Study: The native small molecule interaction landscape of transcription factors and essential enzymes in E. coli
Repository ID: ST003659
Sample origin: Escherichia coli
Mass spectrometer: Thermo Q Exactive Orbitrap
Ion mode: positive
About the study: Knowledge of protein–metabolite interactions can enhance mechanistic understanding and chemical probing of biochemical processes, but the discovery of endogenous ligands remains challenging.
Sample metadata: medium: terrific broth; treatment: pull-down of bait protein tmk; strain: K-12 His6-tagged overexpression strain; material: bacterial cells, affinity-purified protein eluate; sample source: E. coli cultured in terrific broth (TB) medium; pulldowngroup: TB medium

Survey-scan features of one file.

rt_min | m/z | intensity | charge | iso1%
1.02 | 314.055 | 3.1e5 | - | -
1.02 | 544.796 | 3.1e5 | - | -
1.02 | 734.767 | 2.9e5 | - | -
1.02 | 774.785 | 2.9e5 | - | -
1.02 | 712.785 | 2.8e5 | - | -
1.02 | 858.768 | 2.6e5 | - | -
1.02 | 211.055 | 2.5e5 | - | -
1.02 | 181.130 | 2.3e5 | - | -
1.02 | 193.044 | 2.3e5 | - | -
1.02 | 329.055 | 2.1e5 | - | -
1.02 | 800.713 | 2.0e5 | - | -
1.02 | 457.024 | 2.0e5 | - | -
1.02 | 756.750 | 1.9e5 | - | -
1.02 | 250.891 | 1.8e5 | - | -
1.02 | 939.905 | 1.7e5 | - | -
1.02 | 631.947 | 1.5e5 | - | -
1.02 | 328.071 | 1.4e5 | - | -
1.02 | 229.104 | 1.3e5 | - | -
1.04 | 392.024 | 2.1e6 | 1 | 7
1.04 | 497.988 | 1.6e6 | - | -
1.04 | 563.960 | 1.5e6 | - | -
1.04 | 432.017 | 1.3e6 | - | -
1.04 | 370.042 | 1.2e6 | - | -
1.04 | 603.952 | 1.0e6 | - | -
1.04 | 173.078 | 1.0e6 | - | -
1.04 | 457.996 | 8.9e5 | - | -
1.04 | 217.104 | 8.6e5 | - | -
1.04 | 261.130 | 6.4e5 | - | -
1.04 | 669.924 | 5.5e5 | - | -
1.04 | 299.916 | 5.0e5 | - | -
1.04 | 709.942 | 4.6e5 | - | -
1.04 | 292.180 | 3.8e5 | - | -
1.04 | 266.943 | 3.7e5 | - | -
1.04 | 525.983 | 3.2e5 | - | -
1.04 | 347.166 | 3.0e5 | - | -
1.04 | 393.208 | 3.0e5 | - | -
1.04 | 354.048 | 2.9e5 | - | -
1.04 | 438.879 | 2.8e5 | - | -
1.04 | 195.060 | 2.8e5 | - | -
1.04 | 460.012 | 2.7e5 | - | -
1.04 | 233.944 | 2.5e5 | - | -
1.04 | 917.924 | 2.5e5 | - | -
1.04 | 731.924 | 2.4e5 | - | -
1.04 | 647.942 | 2.4e5 | - | -
1.04 | 227.088 | 2.2e5 | - | -
1.04 | 818.749 | 2.2e5 | - | -
1.04 | 164.143 | 2.2e5 | - | -
1.04 | 1107.869 | 1.9e5 | - | -
1.04 | 232.086 | 1.8e5 | - | -
1.04 | 351.060 | 1.7e5 | - | -
1.04 | 650.760 | 1.7e5 | - | -
1.06 | 236.933 | 1.4e6 | - | -
1.06 | 476.007 | 1.0e6 | 1 | 13
1.06 | 316.920 | 8.0e5 | - | -
1.06 | 339.908 | 7.6e5 | - | -
1.06 | 332.914 | 4.7e5 | - | -
1.06 | 420.019 | 4.2e5 | - | -
1.06 | 193.952 | 4.1e5 | - | -
1.06 | 307.114 | 3.2e5 | - | -
1.06 | 157.083 | 2.4e5 | - | -
1.06 | 753.906 | 2.4e5 | - | -
1.06 | 349.182 | 2.3e5 | - | -
1.06 | 353.035 | 2.0e5 | - | -
1.06 | 682.796 | 1.8e5 | - | -
1.06 | 248.083 | 1.8e5 | - | -
1.06 | 290.883 | 1.6e5 | - | -
1.06 | 379.901 | 1.5e5 | - | -
1.06 | 280.922 | 1.5e5 | - | -
1.06 | 142.966 | 1.3e5 | - | -
1.06 | 151.034 | 1.3e5 | - | -
1.08 | 302.904 | 3.0e6 | - | -
1.08 | 358.891 | 2.4e6 | - | -
1.08 | 408.868 | 2.1e6 | - | -
1.08 | 342.897 | 1.7e6 | - | -
1.08 | 448.861 | 1.3e6 | - | -
1.08 | 358.917 | 1.2e6 | - | -
1.08 | 514.832 | 1.0e6 | - | -
1.08 | 498.014 | 7.7e5 | - | -
1.08 | 932.701 | 7.6e5 | - | -
1.08 | 554.825 | 7.6e5 | - | -
1.08 | 386.886 | 6.0e5 | - | -
1.08 | 356.912 | 5.8e5 | - | -
1.08 | 405.880 | 5.4e5 | - | -
1.08 | 422.884 | 4.6e5 | - | -
1.08 | 305.156 | 4.4e5 | - | -
1.08 | 492.850 | 4.0e5 | - | -
1.08 | 250.948 | 4.0e5 | - | -
1.08 | 470.869 | 3.7e5 | - | -
1.08 | 598.815 | 3.5e5 | - | -
1.08 | 448.886 | 3.5e5 | - | -
1.08 | 638.832 | 3.5e5 | - | -
1.08 | 643.996 | 3.3e5 | - | -
1.08 | 793.924 | 3.2e5 | - | -
1.08 | 462.876 | 3.1e5 | - | -
1.08 | 815.906 | 2.8e5 | - | -
1.08 | 1206.629 | 2.7e5 | - | -
1.08 | 726.759 | 2.5e5 | - | -
1.08 | 372.907 | 2.4e5 | - | -
1.08 | 576.832 | 2.4e5 | - | -
1.08 | 855.924 | 2.3e5 | - | -
1.08 | 528.848 | 2.2e5 | - | -
1.08 | 994.699 | 2.2e5 | - | -
1.08 | 616.850 | 2.1e5 | - | -
1.08 | 554.850 | 2.1e5 | - | -
1.08 | 784.814 | 2.0e5 | - | -
1.08 | 190.953 | 2.0e5 | - | -
1.08 | 822.740 | 1.8e5 | - | -
1.08 | 727.979 | 1.8e5 | - | -
1.08 | 400.901 | 1.8e5 | - | -
1.08 | 899.888 | 1.7e5 | - | -
1.08 | 709.915 | 1.7e5 | - | -
1.08 | 660.814 | 1.5e5 | - | -
1.08 | 510.887 | 1.5e5 | - | -
1.08 | 138.088 | 1.3e5 | - | -
1.10 | 128.953 | 2.1e8 | 1 | 1
1.10 | 234.917 | 8.6e7 | 1 | 3
1.10 | 274.909 | 8.0e7 | 1 | 3
1.10 | 340.881 | 4.3e7 | 1 | 3
1.10 | 168.945 | 3.6e7 | 1 | 1
1.10 | 380.873 | 2.7e7 | 1 | 3
1.10 | 446.845 | 1.9e7 | 1 | 7
1.10 | 318.899 | 1.6e7 | 1 | 3
1.10 | 402.881 | 1.2e7 | 1 | 5
1.10 | 486.837 | 1.2e7 | 1 | 5
1.10 | 424.863 | 1.1e7 | 1 | 5
1.10 | 552.809 | 9.9e6 | 1 | 6
1.10 | 486.863 | 7.5e6 | 1 | 7
1.10 | 208.938 | 7.4e6 | - | -
1.10 | 570.845 | 5.9e6 | 1 | 8
1.10 | 508.845 | 5.3e6 | 1 | 7
1.10 | 464.881 | 5.3e6 | 1 | 8
1.10 | 632.846 | 4.9e6 | 1 | 10
1.10 | 380.899 | 4.8e6 | 1 | 5
1.10 | 548.864 | 4.8e6 | 1 | 9
1.10 | 252.927 | 4.7e6 | - | -
1.10 | 124.109 | 4.7e6 | 1 | 7
1.10 | 530.827 | 4.5e6 | 1 | 7
1.10 | 592.827 | 4.5e6 | 1 | 9
1.10 | 526.882 | 4.4e6 | 1 | 8
1.10 | 654.827 | 4.4e6 | 1 | 7
1.10 | 636.791 | 4.2e6 | 1 | 8
1.10 | 592.801 | 4.1e6 | 1 | 7
1.10 | 676.809 | 4.0e6 | 1 | 10
1.10 | 658.772 | 3.8e6 | 1 | 8
1.10 | 614.809 | 3.7e6 | 1 | 10
1.10 | 716.828 | 3.5e6 | 1 | 10
1.10 | 698.791 | 3.3e6 | - | -
1.10 | 800.809 | 2.5e6 | 1 | 12
1.10 | 354.894 | 2.3e6 | - | -
1.10 | 694.846 | 2.3e6 | 1 | 11
1.10 | 1136.738 | 2.2e6 | 1 | 14
1.10 | 720.773 | 2.1e6 | 1 | 13
1.10 | 884.792 | 2.1e6 | 1 | 11
1.10 | 782.773 | 2.1e6 | 1 | 11
1.10 | 738.809 | 2.1e6 | 1 | 11
1.10 | 1052.756 | 1.9e6 | 1 | 14
1.10 | 906.774 | 1.9e6 | 1 | 13
1.10 | 968.774 | 1.9e6 | 1 | 12
1.10 | 764.736 | 1.8e6 | 1 | 9
1.10 | 610.864 | 1.8e6 | - | -
1.10 | 804.756 | 1.7e6 | 1 | 11
1.10 | 954.682 | 1.6e6 | 1 | 11
1.10 | 698.764 | 1.5e6 | - | -
1.10 | 826.737 | 1.4e6 | - | -
1.10 | 990.756 | 1.3e6 | 1 | 19
1.10 | 1220.720 | 1.3e6 | 1 | 16
1.10 | 928.755 | 1.2e6 | - | -
1.10 | 1158.720 | 1.2e6 | 1 | 20
1.10 | 778.827 | 1.2e6 | 1 | 13
1.10 | 742.754 | 1.1e6 | - | -
1.10 | 1242.702 | 1.0e6 | 1 | 14
1.10 | 442.899 | 9.5e5 | - | -
1.10 | 950.737 | 9.3e5 | - | -
1.10 | 1030.774 | 8.2e5 | - | -
1.10 | 866.725 | 7.9e5 | - | -
1.10 | 1304.703 | 7.7e5 | 1 | 21
1.10 | 1326.685 | 7.4e5 | - | -
1.10 | 1012.737 | 7.4e5 | - | -
1.10 | 910.721 | 7.1e5 | - | -
1.10 | 1180.701 | 6.6e5 | - | -
1.10 | 526.830 | 6.3e5 | - | -
1.10 | 1016.656 | 6.3e5 | - | -
1.10 | 946.792 | 6.3e5 | - | -
1.10 | 1264.684 | 6.2e5 | 1 | 25
1.10 | 844.773 | 6.1e5 | - | -
1.10 | 1348.664 | 6.0e5 | - | -
1.10 | 1034.719 | 6.0e5 | - | -
1.10 | 862.810 | 5.6e5 | - | -
1.10 | 665.978 | 5.1e5 | - | -
1.10 | 1100.665 | 5.0e5 | - | -
1.10 | 1114.755 | 4.7e5 | - | -
1.10 | 1410.664 | 4.4e5 | - | -
1.10 | 620.796 | 4.1e5 | - | -
1.10 | 1388.684 | 4.0e5 | - | -
1.10 | 749.960 | 4.0e5 | - | -
1.10 | 1056.701 | 3.9e5 | - | -
1.10 | 1432.645 | 3.9e5 | - | -
1.10 | 1286.665 | 3.6e5 | - | -
1.10 | 1118.700 | 3.5e5 | - | -
1.10 | 771.942 | 3.3e5 | - | -
1.10 | 1144.628 | 3.3e5 | - | -
1.10 | 1202.684 | 3.3e5 | - | -
1.10 | 833.942 | 3.0e5 | - | -
1.10 | 1060.645 | 2.9e5 | - | -
1.10 | 1038.663 | 2.8e5 | - | -
1.10 | 1370.646 | 2.5e5 | - | -
1.10 | 1330.626 | 2.4e5 | - | -
1.10 | 1494.645 | 2.2e5 | - | -
1.10 | 1312.592 | 2.0e5 | - | -
1.10 | 1400.517 | 2.0e5 | - | -
1.10 | 382.889 | 1.8e5 | - | -
1.10 | 247.071 | 1.8e5 | - | -
1.10 | 1454.624 | 1.8e5 | - | -
1.10 | 889.744 | 1.7e5 | - | -
1.10 | 551.837 | 1.6e5 | - | -
1.10 | 1392.627 | 1.6e5 | - | -
1.10 | 744.796 | 1.6e5 | - | -
1.10 | 144.138 | 1.0e5 | - | -
1.12 | 296.917 | 7.4e6 | 1 | 5
1.12 | 314.902 | 5.9e6 | 1 | 3
1.12 | 186.109 | 3.4e6 | 1 | 10
1.12 | 420.866 | 3.3e6 | 1 | 4
1.12 | 136.112 | 2.0e6 | 1 | 13
1.12 | 822.791 | 1.7e6 | 1 | 15
1.12 | 212.935 | 1.6e6 | - | -
1.12 | 150.127 | 1.6e6 | 1 | 10
1.12 | 1074.737 | 1.3e6 | 1 | 20
1.12 | 760.791 | 1.1e6 | 1 | 10
1.12 | 976.663 | 7.5e5 | - | -
1.12 | 870.698 | 5.7e5 | - | -
1.12 | 1096.720 | 5.7e5 | - | -
1.12 | 1082.626 | 4.1e5 | - | -
1.12 | 1246.646 | 3.9e5 | - | -
1.12 | 1122.620 | 3.9e5 | - | -
1.12 | 1228.589 | 3.5e5 | - | -
1.12 | 1188.590 | 3.3e5 | - | -
1.12 | 1294.554 | 3.3e5 | - | -
1.12 | 1078.683 | 3.1e5 | - | -
1.12 | 248.930 | 3.1e5 | - | -
1.12 | 866.761 | 2.9e5 | - | -
1.12 | 1224.663 | 2.8e5 | - | -
1.12 | 848.718 | 2.7e5 | - | -
1.12 | 972.718 | 2.5e5 | - | -
1.12 | 888.708 | 2.4e5 | - | -
1.12 | 1253.853 | 1.8e5 | - | -
1.12 | 1250.590 | 1.5e5 | - | -
1.12 | 170.177 | 1.4e5 | - | -
1.12 | 560.015 | 1.3e5 | - | -
1.14 | 1140.683 | 3.7e5 | - | -
1.14 | 199.216 | 2.9e5 | - | -
1.14 | 532.868 | 2.5e5 | - | -
1.14 | 1162.664 | 2.5e5 | - | -
1.14 | 1169.869 | 2.1e5 | - | -
1.14 | 1184.644 | 1.9e5 | - | -
1.14 | 1085.887 | 1.8e5 | - | -
1.14 | 1023.886 | 1.7e5 | - | -
1.14 | 433.020 | 1.5e5 | - | -
1.14 | 716.730 | 1.4e5 | - | -
1.14 | 612.867 | 1.0e5 | - | -
1.16 | 398.884 | 5.4e5 | - | -
1.16 | 699.794 | 3.0e5 | - | -
1.16 | 128.992 | 2.9e5 | - | -
1.16 | 253.931 | 1.9e5 | - | -
1.16 | 510.850 | 1.8e5 | - | -
1.16 | 235.332 | 1.7e5 | - | -
1.16 | 178.158 | 1.7e5 | - | -
1.16 | 158.153 | 1.5e5 | - | -
1.18 | 116.143 | 1.3e6 | - | -
1.18 | 186.221 | 1.2e5 | - | -
1.18 | 209.941 | 1.0e5 | - | -
1.20 | 170.950 | 3.7e5 | - | -
1.24 | 290.852 | 2.1e5 | - | -
1.24 | 235.144 | 1.4e5 | - | -
1.28 | 183.185 | 4.2e5 | - | -
1.28 | 184.888 | 2.9e5 | - | -
1.28 | 224.881 | 2.1e5 | - | -
1.28 | 330.845 | 1.7e5 | - | -
1.28 | 122.096 | 1.1e5 | - | -
1.28 | 144.138 | 1.1e5 | - | -
1.34 | 265.136 | 1.1e5 | - | -
1.34 | 128.915 | 1.1e5 | - | -
1.35 | 282.044 | 1.7e5 | - | -
1.39 | 118.089 | 2.4e5 | - | -
1.46 | 118.157 | 2.5e5 | - | -
1.50 | 260.063 | 1.6e5 | - | -
1.50 | 363.183 | 1.2e5 | - | -
1.50 | 469.147 | 1.1e5 | - | -
1.54 | 257.219 | 8.6e5 | - | -
1.54 | 297.212 | 2.7e5 | - | -
1.54 | 265.362 | 1.4e5 | - | -
1.60 | 258.223 | 1.6e5 | - | -
1.73 | 203.242 | 1.1e5 | - | -
1.83 | 265.359 | 1.0e5 | - | -
1.94 | 118.156 | 1.7e5 | - | -
1.96 | 265.136 | 1.1e5 | - | -
2.05 | 250.890 | 1.7e5 | - | -
2.07 | 290.882 | 1.4e5 | - | -
2.13 | 184.919 | 1.2e5 | - | -
2.15 | 144.927 | 6.1e5 | - | -
2.15 | 265.133 | 1.5e5 | - | -
2.17 | 265.359 | 1.0e5 | - | -
2.30 | 156.078 | 1.1e5 | - | -
2.32 | 217.048 | 1.3e5 | - | -
2.32 | 155.920 | 1.0e5 | - | -
2.37 | 177.055 | 2.4e5 | - | -
2.39 | 265.130 | 1.0e5 | - | -
2.41 | 709.150 | 1.3e5 | - | -
2.43 | 203.247 | 3.8e5 | - | -
2.50 | 323.163 | 1.3e5 | - | -
2.54 | 118.088 | 1.7e5 | - | -
2.58 | 218.082 | 3.2e5 | - | -
2.58 | 216.050 | 1.1e5 | - | -
2.60 | 321.167 | 3.3e5 | - | -
2.60 | 304.096 | 1.7e5 | - | -
2.62 | 302.100 | 3.7e5 | - | -
2.62 | 116.962 | 1.2e5 | - | -
2.62 | 265.137 | 1.1e5 | - | -
2.67 | 164.127 | 2.6e5 | - | -
2.75 | 118.089 | 1.5e5 | - | -
2.75 | 199.073 | 1.0e5 | - | -
2.79 | 362.194 | 1.7e5 | - | -
2.86 | 118.088 | 1.4e5 | - | -
2.97 | 492.403 | 2.3e5 | - | -
2.97 | 118.157 | 1.7e5 | - | -
3.18 | 118.088 | 1.7e5 | - | -
3.18 | 265.130 | 1.2e5 | - | -
3.20 | 203.248 | 3.6e5 | - | -
3.29 | 265.136 | 1.4e5 | - | -
3.39 | 118.088 | 1.9e5 | - | -
3.41 | 118.156 | 1.9e5 | - | -
3.41 | 353.207 | 1.4e5 | - | -
3.43 | 150.127 | 2.4e5 | - | -
3.43 | 157.988 | 1.4e5 | - | -
3.56 | 183.185 | 1.0e5 | - | -
3.63 | 265.134 | 1.5e5 | - | -
3.67 | 170.177 | 1.9e5 | - | -
3.69 | 199.216 | 3.9e5 | - | -
3.69 | 118.087 | 1.5e5 | - | -
3.73 | 265.363 | 1.4e5 | - | -
3.78 | 118.156 | 2.5e5 | - | -
3.78 | 469.147 | 1.5e5 | - | -
3.86 | 235.333 | 1.5e5 | - | -
3.88 | 118.089 | 1.9e5 | - | -
3.90 | 203.243 | 1.2e5 | - | -
3.95 | 118.088 | 2.0e5 | - | -
3.95 | 265.132 | 1.5e5 | - | -
3.95 | 156.990 | 1.3e5 | - | -
4.07 | 118.156 | 1.9e5 | - | -
4.12 | 118.088 | 2.1e5 | - | -
4.18 | 235.331 | 1.1e5 | - | -
4.22 | 118.156 | 2.4e5 | - | -
4.22 | 186.109 | 2.1e5 | - | -
4.22 | 265.362 | 1.6e5 | - | -
4.22 | 235.335 | 1.3e5 | - | -
4.54 | 178.158 | 2.1e5 | - | -
4.57 | 118.157 | 2.5e5 | - | -
4.57 | 235.333 | 1.5e5 | - | -
4.61 | 265.136 | 1.0e5 | - | -
4.63 | 118.089 | 1.9e5 | - | -
4.69 | 403.175 | 3.0e5 | - | -
4.69 | 164.143 | 1.3e5 | - | -
4.74 | 369.313 | 2.1e5 | - | -
4.74 | 235.143 | 1.5e5 | - | -
4.80 | 118.156 | 2.3e5 | - | -
4.80 | 265.359 | 1.2e5 | - | -
4.80 | 235.330 | 1.0e5 | - | -
4.86 | 268.255 | 2.1e5 | - | -
4.86 | 235.141 | 1.5e5 | - | -
4.88 | 363.183 | 2.5e5 | - | -
4.97 | 265.363 | 1.6e5 | - | -
5.03 | 118.157 | 2.8e5 | - | -
5.03 | 480.298 | 1.3e5 | - | -
5.06 | 265.129 | 1.1e5 | - | -
5.25 | 118.087 | 2.3e5 | - | -
5.29 | 300.264 | 1.5e5 | - | -
5.29 | 397.136 | 1.2e5 | - | -
5.29 | 183.148 | 1.2e5 | - | -
5.31 | 235.139 | 1.2e5 | - | -
5.31 | 235.330 | 1.0e5 | - | -
5.33 | 118.088 | 2.6e5 | - | -
5.42 | 118.156 | 2.7e5 | - | -
5.42 | 265.364 | 1.4e5 | - | -
5.44 | 118.091 | 1.0e5 | - | -
5.46 | 265.130 | 1.1e5 | - | -
5.54 | 118.089 | 3.0e5 | - | -
5.54 | 383.329 | 2.2e5 | - | -
5.56 | 116.143 | 6.0e6 | 1 | 8
5.58 | 279.263 | 1.5e5 | - | -
5.58 | 265.133 | 1.5e5 | - | -
5.58 | 203.242 | 1.1e5 | - | -
5.61 | 118.158 | 1.7e5 | - | -
5.69 | 403.175 | 2.5e5 | - | -
5.71 | 235.142 | 1.6e5 | - | -
5.73 | 363.183 | 3.2e5 | - | -
5.73 | 124.109 | 2.6e5 | - | -
5.73 | 118.155 | 1.6e5 | - | -
5.78 | 186.109 | 2.1e5 | - | -
5.80 | 178.158 | 2.6e5 | - | -
5.80 | 480.298 | 1.2e5 | - | -
5.80 | 146.153 | 1.1e5 | - | -
